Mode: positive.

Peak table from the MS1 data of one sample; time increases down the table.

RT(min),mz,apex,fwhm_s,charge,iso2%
18.13,138.995,1.2e1,3,-,-
18.13,340.838,1.0e1,4,-,-
18.14,293.846,4.4e1,14,-,-
18.14,126.970,1.6e1,9,-,-
18.14,299.863,1.5e1,4,-,-
18.15,194.927,1.0e1,5,-,-
18.15,164.451,9.1e0,11,-,-
18.16,509.721,1.9e1,4,-,-
18.16,420.799,8.1e0,3,-,-
18.16,304.896,2.3e1,5,-,-
18.16,217.901,1.0e1,6,-,-
18.16,166.448,8.1e0,10,-,-
18.17,145.931,2.8e1,5,-,-
18.17,185.920,1.2e1,3,-,-
18.17,187.964,1.1e1,5,-,-
18.17,103.960,9.1e0,7,-,-
18.18,408.785,3.2e1,5,-,-
18.18,453.773,1.5e1,3,-,-
18.18,149.956,1.5e1,10,-,-
18.18,406.797,1.3e1,4,-,-
18.18,165.950,8.1e0,5,-,-
18.19,260.868,1.4e1,5,-,-
18.20,183.986,1.2e1,5,-,-
18.20,332.882,9.1e0,3,-,-
18.21,238.945,9.1e0,3,-,-
18.21,108.964,8.1e0,7,-,-
18.21,303.883,1.7e1,6,-,-
18.22,187.960,1.0e1,4,-,-
18.22,261.868,9.3e0,7,-,-
18.23,115.967,3.7e1,12,-,-
18.23,336.867,1.5e1,4,-,-
18.24,304.891,2.4e1,3,-,-
18.24,275.895,1.7e1,3,-,-
18.24,100.932,1.2e1,6,-,-
18.26,140.955,1.2e1,4,-,-
18.26,144.989,1.0e1,5,-,-
18.27,145.930,2.9e1,3,-,-
18.27,562.669,1.0e1,3,-,-
18.27,369.750,9.1e0,7,-,-
18.27,262.866,1.4e1,5,-,-
